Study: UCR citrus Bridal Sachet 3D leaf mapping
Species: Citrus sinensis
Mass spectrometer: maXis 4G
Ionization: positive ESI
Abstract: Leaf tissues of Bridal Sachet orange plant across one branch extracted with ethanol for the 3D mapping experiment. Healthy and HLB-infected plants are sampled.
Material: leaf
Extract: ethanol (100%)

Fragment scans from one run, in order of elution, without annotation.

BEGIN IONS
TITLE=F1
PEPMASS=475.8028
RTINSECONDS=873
89.055 48
117.093 16
131.069 15
133.083 100
165.089 26
166.090 25
167.103 17
177.111 28
184.099 15
191.098 13
221.138 36
232.174 16
254.134 21
295.684 16
305.159 16
312.195 15
324.223 15
327.210 15
336.929 31
375.192 13
393.199 14
408.753 21
409.244 44
411.230 55
411.735 33
459.275 24
460.264 13
464.811 31
464.862 16
465.310 34
465.812 14
467.292 80
467.787 15
473.345 14
473.828 20
475.807 47
END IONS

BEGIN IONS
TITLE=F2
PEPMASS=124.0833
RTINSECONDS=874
82.933 2
124.083 100
END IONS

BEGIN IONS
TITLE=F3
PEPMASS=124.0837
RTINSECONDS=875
83.061 2
124.084 100
END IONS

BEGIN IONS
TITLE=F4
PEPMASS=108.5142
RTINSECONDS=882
85.004 38
86.999 55
88.087 17
88.122 22
90.937 21
96.004 100
98.010 34
99.011 25
105.011 36
END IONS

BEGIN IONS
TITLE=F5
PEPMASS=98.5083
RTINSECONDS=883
76.997 15
87.000 100
88.000 35
89.935 11
95.069 5
96.006 63
97.004 24
END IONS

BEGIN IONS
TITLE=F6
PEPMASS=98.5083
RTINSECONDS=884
86.999 100
88.002 9
89.003 5
96.005 80
97.005 15
END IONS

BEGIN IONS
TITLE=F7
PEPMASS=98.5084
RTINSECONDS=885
87.000 100
90.944 10
96.005 89
96.128 7
97.005 23
END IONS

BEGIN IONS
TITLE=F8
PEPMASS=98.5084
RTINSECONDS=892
77.996 11
87.000 100
89.000 12
90.935 5
96.006 77
96.105 3
END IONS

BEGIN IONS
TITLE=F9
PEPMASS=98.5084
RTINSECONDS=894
77.995 12
87.000 64
88.000 12
88.053 2
90.943 5
95.012 7
96.005 100
END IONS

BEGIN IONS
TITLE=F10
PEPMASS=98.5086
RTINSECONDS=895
77.997 8
86.000 15
87.000 86
88.002 11
88.949 9
91.862 3
96.006 100
END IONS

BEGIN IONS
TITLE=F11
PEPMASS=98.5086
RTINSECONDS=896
86.003 30
87.000 89
95.009 12
96.006 100
97.006 14
END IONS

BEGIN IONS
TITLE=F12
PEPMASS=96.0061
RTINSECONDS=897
77.993 16
80.048 3
84.941 4
86.001 7
87.000 100
87.058 2
87.999 5
88.950 4
88.998 4
89.934 4
90.946 7
92.931 3
96.006 50
END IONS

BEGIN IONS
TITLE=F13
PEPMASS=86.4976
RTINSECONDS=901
76.996 42
77.868 40
77.995 100
78.325 65
86.500 67
END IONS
